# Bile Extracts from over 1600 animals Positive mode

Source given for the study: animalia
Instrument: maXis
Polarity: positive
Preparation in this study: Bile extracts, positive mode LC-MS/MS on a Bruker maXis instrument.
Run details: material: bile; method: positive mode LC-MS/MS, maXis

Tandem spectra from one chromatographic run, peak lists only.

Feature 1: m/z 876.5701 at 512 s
100.1069 (44), 146.9815 (999), 164.9909 (44), 184.0704 (96), 465.2406 (54), 603.5336 (166), 604.5348 (65), 605.5389 (136), 606.5566 (41), 625.5209 (360), 626.5191 (196), 627.5289 (210), 628.5421 (91), 749.5106 (348), 750.4408 (43), 750.5164 (204), 751.4512 (77), 751.5262 (308), 752.5339 (113), 806.5259 (41), 808.3958 (55), 808.4325 (59), 808.5864 (734), 809.5008 (100), 809.5889 (392), 810.3920 (42), 810.5963 (480), 811.6089 (206)

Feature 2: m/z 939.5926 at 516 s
146.9827 (89), 184.0722 (42), 283.0186 (26), 286.9967 (11), 526.3312 (10), 560.2715 (17), 603.5346 (12), 617.4306 (11), 625.4903 (20), 627.5406 (9), 643.4889 (11), 644.4928 (11), 655.5526 (9), 661.3382 (13), 661.4100 (14), 749.4806 (34), 751.4985 (14), 752.5293 (14), 753.4778 (11), 767.4882 (10), 782.5441 (9), 782.5923 (14), 783.5652 (17), 796.5778 (14), 800.5275 (18), 802.5118 (13), 808.2978 (10), 808.5359 (30), 808.5822 (75), 809.6025 (21), 810.5665 (15), 811.6022 (17), 826.5370 (13), 936.5557 (10), 937.5827 (77), 939.5969 (999)

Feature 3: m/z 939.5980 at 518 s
146.9809 (141), 184.0757 (92), 244.9703 (15), 263.2037 (15), 283.0179 (58), 284.0217 (20), 305.9814 (23), 317.0434 (15), 599.4932 (19), 603.5367 (20), 605.5565 (15), 617.4588 (19), 625.4642 (19), 625.5099 (58), 627.5340 (25), 628.5292 (16), 643.4587 (28), 749.4536 (40), 749.4942 (68), 751.5287 (44), 752.5143 (18), 782.5237 (20), 782.5899 (16), 801.4529 (25), 808.5884 (156), 809.5259 (22), 809.5994 (17), 810.4803 (19), 810.5275 (18), 810.5922 (57), 811.5891 (31), 826.5435 (22), 936.3611 (15), 937.5740 (62), 937.6353 (31), 939.5955 (999)

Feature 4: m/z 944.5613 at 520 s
135.0067 (43), 146.9789 (725), 184.0762 (197), 200.9534 (45), 465.2407 (48), 467.2746 (59), 603.4681 (58), 603.5299 (92), 605.5053 (55), 623.4940 (43), 625.5172 (264), 626.4354 (42), 626.4711 (42), 626.5233 (120), 627.5212 (253), 628.5162 (50), 629.5362 (42), 749.5049 (372), 750.4655 (92), 750.5073 (173), 751.4626 (75), 751.5294 (182), 752.4854 (56), 752.5237 (76), 782.5592 (49), 808.4023 (49), 808.5822 (999), 809.4692 (61), 809.5954 (355), 810.6039 (529), 811.5953 (256), 877.5465 (59), 940.6078 (182), 941.5948 (94), 941.6281 (108), 942.5871 (52)

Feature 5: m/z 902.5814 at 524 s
111.1244 (51), 139.0582 (48), 146.9775 (153), 152.0701 (104), 153.0698 (50), 171.1216 (45), 184.0562 (48), 188.0905 (163), 203.1665 (55), 203.1845 (70), 220.0327 (81), 221.2111 (48), 239.0886 (56), 239.2348 (95), 270.0587 (47), 283.0170 (111), 304.0800 (79), 313.2688 (482), 314.2803 (79), 326.0059 (48), 326.0563 (156), 465.2336 (51), 599.5013 (999), 600.3621 (60), 600.5062 (456), 601.5215 (112), 649.4753 (61), 774.5060 (46), 775.4728 (47), 782.5612 (84), 808.5871 (114), 810.5878 (81), 819.5211 (53), 834.4633 (61), 834.5932 (89), 884.5634 (58)

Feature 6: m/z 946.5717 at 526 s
146.9551 (111), 146.9835 (999), 184.0802 (70), 200.9556 (72), 289.9988 (71), 290.0370 (112), 308.0493 (101), 326.0597 (182), 465.2405 (76), 485.3477 (135), 486.3568 (76), 603.5525 (130), 605.5582 (89), 625.3632 (70), 625.4554 (77), 625.5162 (435), 627.4943 (121), 627.5275 (183), 628.5241 (91), 629.5533 (73), 749.4355 (163), 749.4898 (270), 750.4998 (101), 750.5472 (94), 751.5293 (176), 752.5027 (103), 784.4886 (114), 808.4587 (107), 808.5803 (762), 809.4854 (108), 809.5356 (133), 809.5826 (532), 810.4286 (95), 810.5999 (858), 811.6075 (322), 826.5138 (109)

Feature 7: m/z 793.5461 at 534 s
100.1110 (80), 146.9802 (245), 184.0734 (999), 185.0772 (189), 198.0873 (76), 542.4876 (73), 613.4902 (47), 666.4812 (89), 667.4869 (50), 725.5570 (72)

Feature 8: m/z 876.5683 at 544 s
100.1118 (78), 146.9462 (70), 146.9811 (999), 164.9896 (105), 198.0899 (174), 597.4886 (82), 603.5291 (195), 605.5328 (141), 625.5045 (220), 626.4448 (48), 626.5253 (79), 627.4516 (51), 627.5358 (240), 628.5186 (54), 628.5467 (66), 669.4125 (79), 669.4898 (111), 749.5118 (384), 750.4597 (77), 750.5206 (105), 751.4604 (132), 751.5190 (320), 752.5260 (117), 793.4410 (49), 794.5858 (45), 802.5335 (52), 808.5787 (665), 809.5274 (156), 809.5895 (351), 810.4512 (85), 810.5939 (614), 811.6119 (138), 814.5485 (57), 817.4720 (50), 838.5300 (45), 839.5230 (49)

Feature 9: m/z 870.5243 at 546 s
100.1094 (116), 146.9418 (82), 146.9821 (999), 184.0751 (469), 198.0905 (192), 200.9474 (121), 206.0568 (78), 212.1044 (300), 226.9555 (157), 467.2549 (78), 597.4800 (167), 598.4683 (124), 619.4633 (663), 620.4297 (191), 620.4739 (233), 625.5135 (130), 627.5343 (147), 666.4871 (83), 743.4177 (166), 743.4633 (434), 744.4689 (393), 749.5132 (95), 750.5122 (101), 751.5358 (98), 752.4724 (113), 752.5184 (100), 782.5883 (82), 802.4091 (85), 802.5406 (659), 803.4516 (86), 803.5367 (367), 804.5585 (246), 808.5712 (122), 809.5831 (111), 810.5931 (252), 811.6094 (111)

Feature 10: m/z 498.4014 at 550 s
143.0708 (40), 158.9654 (296), 177.1569 (45), 184.8949 (48), 190.0981 (48), 191.0976 (54), 192.1001 (43), 226.9544 (420), 233.0743 (238), 235.0993 (80), 441.3246 (104), 470.2841 (44), 470.4103 (177), 495.2361 (49), 498.4056 (999)

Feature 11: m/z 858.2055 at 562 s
100.1108 (68), 115.1315 (61), 146.9813 (281), 184.0715 (999), 185.0827 (82), 198.0974 (87), 212.0990 (233), 225.2176 (59), 226.9570 (51), 264.0617 (48), 357.0041 (48), 362.9158 (48), 465.2274 (58), 542.4861 (121), 597.5012 (47), 619.4548 (83), 621.4459 (67), 645.4765 (122), 646.5042 (71), 647.5091 (74), 666.4750 (119), 670.4998 (81), 671.4984 (75), 673.5392 (47), 725.5197 (60), 743.4653 (48), 769.4825 (68), 782.5839 (46), 795.4703 (59), 802.5389 (154), 855.0026 (76), 855.2074 (754), 855.5179 (49), 856.2019 (772), 856.5879 (110), 858.2100 (399)

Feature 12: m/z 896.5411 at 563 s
146.9811 (581), 158.9646 (164), 164.9932 (54), 184.0679 (54), 198.0876 (50), 212.1058 (48), 214.0839 (46), 218.9270 (55), 226.9534 (342), 489.1885 (46), 489.2344 (48), 560.4111 (41), 560.5026 (147), 623.5159 (84), 624.4880 (42), 625.5322 (49), 645.2960 (53), 645.3384 (53), 645.4875 (776), 646.4076 (62), 646.4911 (333), 647.4921 (123), 725.5607 (48), 744.4611 (49), 769.4792 (541), 770.3694 (41), 770.4848 (344), 771.4931 (41), 826.5619 (54), 828.3903 (52), 828.5523 (999), 829.4152 (44), 829.5554 (413), 830.5493 (128), 831.5714 (62)

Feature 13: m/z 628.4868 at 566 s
341.3423 (41), 560.3550 (40), 560.5052 (999), 561.4385 (99), 561.4984 (489), 562.5076 (102), 625.6345 (54)

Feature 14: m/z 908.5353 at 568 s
100.1110 (95), 146.9815 (46), 198.0822 (69), 301.2029 (41), 840.5468 (999), 841.5540 (583), 842.4613 (62), 842.5620 (148)

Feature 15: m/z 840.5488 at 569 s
100.1110 (472), 101.1150 (37), 184.0757 (27), 198.0871 (166), 242.0527 (32), 313.2744 (27), 349.2090 (27), 536.3043 (39), 584.3104 (52), 585.3128 (22), 599.5040 (71), 600.5038 (31), 741.4333 (31), 840.5497 (999)

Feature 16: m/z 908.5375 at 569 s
100.1127 (115), 584.3105 (45), 840.5525 (999), 841.5540 (598), 842.4202 (42), 842.4648 (40), 842.5701 (132)

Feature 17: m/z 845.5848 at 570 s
100.1120 (999), 101.1129 (106), 198.0885 (40), 841.5510 (111), 842.5549 (73), 845.5788 (90)

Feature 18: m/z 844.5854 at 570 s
100.1117 (999), 101.1152 (103), 184.0723 (50), 198.0899 (52), 840.5493 (129), 841.5502 (157), 842.5560 (85), 844.5771 (125)

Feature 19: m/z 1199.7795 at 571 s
100.1070 (72), 184.0755 (93), 220.0735 (39), 239.1027 (33), 430.9051 (35), 619.4830 (46), 743.4736 (63), 752.5460 (37), 769.4640 (42), 776.4892 (82), 780.5588 (34), 782.5636 (180), 783.5880 (36), 784.5635 (39), 802.4584 (43), 802.5431 (148), 803.5433 (94), 808.5627 (59), 808.6025 (62), 809.5871 (36), 810.6045 (46), 818.4924 (49), 818.5649 (159), 819.5215 (44), 819.5707 (60), 828.5615 (154), 829.5490 (82), 840.4577 (55), 840.5441 (83), 841.5380 (41), 1197.7767 (102), 1199.7836 (999)

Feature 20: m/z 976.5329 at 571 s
100.1141 (55), 437.1968 (95), 584.2974 (46), 840.5503 (999), 841.5542 (413), 842.5462 (137)

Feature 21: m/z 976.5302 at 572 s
184.0573 (45), 326.0692 (48), 437.1873 (93), 584.3008 (48), 840.3642 (73), 840.5518 (999), 841.4787 (85), 841.5535 (504), 842.5541 (169), 843.5531 (43)

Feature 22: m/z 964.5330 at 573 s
101.1171 (61), 146.9828 (496), 147.9822 (79), 198.0855 (121), 326.0466 (60), 420.8807 (52), 437.1927 (55), 503.3259 (58), 623.4959 (82), 645.4003 (69), 645.4871 (672), 646.4316 (57), 646.4915 (288), 647.4877 (52), 667.4664 (62), 768.9941 (50), 769.3771 (99), 769.4756 (523), 770.4338 (124), 770.4981 (252), 771.4930 (177), 782.5831 (53), 796.5815 (55), 802.5562 (74), 808.5665 (55), 828.3740 (101), 828.5536 (999), 829.3740 (57), 829.5583 (409), 830.5541 (199), 831.5045 (53), 840.3265 (58), 840.5430 (386), 841.5439 (260), 843.5889 (54)

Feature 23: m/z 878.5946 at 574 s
100.1139 (192), 146.9818 (331), 198.0902 (999), 199.0903 (50), 203.1797 (50), 239.2346 (43), 313.2726 (106), 577.5215 (53), 599.4479 (79), 599.5100 (261), 600.5179 (149), 625.4666 (66), 625.5126 (137), 626.5275 (55), 627.5358 (165), 628.5369 (41), 695.5098 (87), 749.5110 (136), 750.5211 (42), 751.5306 (130), 752.5268 (81), 808.5796 (208), 809.5350 (42), 809.5905 (132), 810.5935 (245), 811.5267 (40), 811.6045 (229), 812.5842 (47), 819.4767 (46), 840.4009 (57), 840.5563 (334), 841.4698 (42), 841.5568 (294), 842.5545 (48)

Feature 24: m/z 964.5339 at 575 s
100.1165 (64), 146.9835 (381), 158.9448 (77), 165.0016 (62), 198.0859 (49), 313.2707 (73), 623.5002 (173), 627.5235 (56), 641.5398 (60), 645.3496 (68), 645.4175 (120), 645.4888 (695), 646.4857 (241), 647.4583 (45), 647.4955 (64), 769.3586 (125), 769.4397 (147), 769.4835 (443), 770.4146 (70), 770.4825 (247), 791.5684 (56), 828.3732 (57), 828.4037 (67), 828.5583 (999), 829.4523 (64), 829.5603 (409), 830.4665 (69), 830.5267 (120), 830.5680 (168), 831.5715 (59), 840.3470 (55), 840.5538 (446), 841.5306 (126), 896.5555 (46)

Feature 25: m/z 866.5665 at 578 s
100.1102 (255), 111.1114 (48), 125.1062 (44), 144.0492 (44), 146.9821 (324), 184.0703 (123), 198.0896 (202), 242.0446 (114), 252.8783 (46), 313.2507 (43), 463.2280 (46), 587.4504 (42), 597.4930 (90), 610.2599 (46), 610.3504 (61), 613.5182 (74), 619.4534 (250), 620.4544 (46), 625.4938 (56), 625.5264 (81), 646.4736 (91), 725.4770 (45), 738.5272 (80), 743.4219 (86), 743.4634 (140), 744.4669 (52), 796.5828 (144), 797.5901 (102), 802.5338 (447), 803.5554 (106), 808.5486 (95), 809.5851 (49), 810.5914 (73), 828.5446 (63), 864.5828 (45), 866.5682 (999)

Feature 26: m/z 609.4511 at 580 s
200.9575 (79), 291.2334 (89), 340.2031 (81), 341.1644 (184), 341.2114 (999), 342.2059 (202), 343.2142 (85), 609.4591 (296)

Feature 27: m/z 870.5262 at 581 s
100.1116 (456), 101.1149 (70), 146.9810 (517), 164.9961 (114), 184.0643 (100), 198.0887 (403), 218.9200 (93), 242.0238 (76), 313.2643 (73), 575.5018 (96), 576.5118 (79), 597.5005 (120), 598.4838 (91), 619.3356 (95), 619.4724 (968), 620.4711 (333), 621.5009 (97), 625.5132 (105), 625.5550 (72), 626.5309 (194), 627.5063 (75), 743.4576 (757), 744.3848 (81), 744.4641 (317), 745.4852 (99), 768.4452 (68), 802.4100 (80), 802.5353 (999), 803.5442 (565), 804.4937 (135), 804.5443 (110), 810.5872 (88), 811.6002 (71), 866.5604 (373), 867.5892 (253), 868.5687 (240)

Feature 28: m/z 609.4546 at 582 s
97.1103 (70), 135.0029 (98), 200.9532 (165), 202.9539 (51), 270.9571 (57), 270.9801 (109), 291.2279 (88), 341.1090 (72), 341.1402 (97), 341.2144 (999), 342.2143 (240), 343.2103 (60), 607.3885 (51), 609.4459 (209)

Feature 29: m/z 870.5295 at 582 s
100.1073 (225), 101.1153 (118), 146.9803 (562), 147.9901 (121), 184.0742 (58), 198.0491 (61), 198.0900 (288), 226.9518 (85), 242.0637 (68), 542.4836 (57), 575.5013 (108), 585.3482 (63), 597.4965 (130), 599.5178 (85), 619.4693 (810), 620.4753 (374), 621.4833 (137), 626.4935 (82), 743.4668 (581), 744.4563 (167), 744.4835 (185), 749.5258 (54), 802.4809 (285), 802.5461 (999), 803.4577 (67), 803.5485 (395), 804.4846 (87), 804.5282 (106), 804.5762 (58), 810.6037 (89), 816.5338 (77), 866.4780 (60), 866.5721 (229), 867.5084 (100), 867.5781 (281), 868.5303 (107)

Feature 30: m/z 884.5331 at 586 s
100.1107 (143), 560.3142 (46), 645.4844 (47), 816.3707 (53), 816.5404 (999), 817.4253 (54), 817.5493 (492), 818.5493 (141), 828.5423 (65), 884.5454 (43)

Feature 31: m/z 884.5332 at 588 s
100.1125 (71), 198.0879 (62), 560.3063 (53), 645.4758 (49), 816.3685 (50), 816.5461 (999), 817.5533 (461), 818.4883 (41), 818.5563 (157)

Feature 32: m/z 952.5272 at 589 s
100.1112 (65), 206.0184 (58), 290.0393 (49), 326.0611 (46), 816.3713 (55), 816.5492 (999), 817.5488 (465), 818.5530 (160), 884.5533 (49), 885.5453 (43)

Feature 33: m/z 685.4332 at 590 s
685.4333 (999)

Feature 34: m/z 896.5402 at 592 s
102.1344 (52), 119.0875 (49), 146.9436 (52), 146.9817 (656), 147.0152 (52), 164.9910 (67), 198.0514 (84), 198.0893 (177), 199.0911 (63), 236.1625 (70), 270.9889 (48), 337.2635 (48), 463.1595 (49), 489.1962 (54), 526.3594 (55), 575.5080 (66), 623.5087 (144), 624.5201 (69), 645.3306 (63), 645.4843 (999), 646.4791 (423), 647.4952 (90), 769.4011 (144), 769.4648 (592), 770.4224 (54), 770.4784 (216), 771.4212 (84), 771.4688 (99), 810.4249 (48), 816.5543 (53), 828.5472 (953), 829.4252 (114), 829.5641 (549), 830.5536 (186), 831.5228 (48), 842.5513 (53)

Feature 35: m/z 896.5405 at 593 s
146.9811 (394), 165.0016 (54), 198.0869 (231), 337.2612 (135), 489.2192 (74), 575.4911 (69), 576.4973 (69), 619.4772 (75), 623.4118 (74), 623.5035 (147), 624.4961 (88), 645.4124 (144), 645.4918 (745), 646.4932 (416), 647.4840 (63), 648.5085 (58), 769.2760 (55), 769.3321 (78), 769.3713 (76), 769.4308 (292), 769.4867 (566), 770.3254 (53), 770.4178 (68), 770.4638 (201), 770.5003 (200), 771.4828 (104), 772.4770 (55), 816.5531 (55), 828.3918 (69), 828.5637 (999), 829.4589 (130), 829.5683 (408), 830.5069 (62), 830.5702 (186), 840.5249 (56), 842.5923 (51)

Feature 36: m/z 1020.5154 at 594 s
100.1165 (69), 146.9798 (57), 216.9108 (41), 226.9477 (73), 645.4692 (43), 646.4698 (55), 685.4340 (96), 686.4116 (49), 803.5354 (51), 816.3398 (50), 816.5496 (999), 817.4296 (58), 817.5673 (367), 818.5422 (81), 828.5507 (76), 884.5277 (135), 886.5229 (49)

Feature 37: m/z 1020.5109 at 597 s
146.9804 (42), 216.9212 (41), 226.9522 (140), 619.4665 (80), 645.4841 (114), 685.4366 (49), 743.4425 (42), 769.4763 (47), 802.5445 (60), 803.5347 (43), 816.2938 (61), 816.4130 (93), 816.5518 (999), 817.5590 (659), 818.5554 (159), 828.5534 (79), 829.5039 (76), 830.5604 (49), 884.5292 (107), 885.5431 (48)

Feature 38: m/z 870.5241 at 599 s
100.0923 (105), 100.1115 (285), 146.9825 (569), 198.0892 (667), 220.0666 (60), 226.9521 (95), 313.2719 (89), 415.1143 (65), 575.4103 (66), 575.5071 (198), 576.5063 (70), 597.4973 (205), 598.4991 (70), 619.4708 (837), 620.3818 (117), 620.4758 (252), 621.4276 (74), 621.4663 (118), 625.5226 (67), 743.3295 (86), 743.4729 (524), 744.4661 (344), 802.3447 (71), 802.4164 (117), 802.5354 (999), 803.4345 (119), 803.5405 (376), 804.5528 (163), 808.5796 (86), 810.5993 (103), 811.6075 (57), 816.4174 (62), 816.5325 (263), 817.5674 (57), 867.5452 (80), 868.5406 (66)

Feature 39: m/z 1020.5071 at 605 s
96.0350 (41), 100.1128 (46), 146.9813 (92), 226.9420 (72), 645.4850 (84), 646.4784 (46), 769.4868 (85), 784.4869 (55), 808.5682 (51), 811.6057 (43), 816.2747 (46), 816.3982 (99), 816.5558 (999), 817.5601 (443), 818.2449 (42), 818.5505 (214), 828.4679 (43), 828.5256 (100), 829.5707 (78), 830.5953 (50), 884.5324 (78), 885.4979 (41), 885.5521 (92), 886.5612 (50)

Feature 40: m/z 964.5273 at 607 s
100.1042 (66), 146.9781 (308), 164.9935 (52), 225.1891 (56), 226.9447 (97), 303.1514 (90), 437.1820 (53), 502.3510 (55), 548.3114 (62), 623.4847 (93), 645.3126 (55), 645.4117 (75), 645.4827 (848), 646.4918 (328), 647.4941 (91), 667.4487 (85), 743.4550 (70), 769.3659 (79), 769.4740 (621), 770.3954 (101), 770.4881 (230), 802.4897 (92), 802.5458 (93), 803.3663 (52), 816.5360 (140), 828.5501 (999), 829.4727 (140), 829.5522 (488), 830.4821 (81), 830.5565 (144), 831.5495 (102), 841.5384 (66)
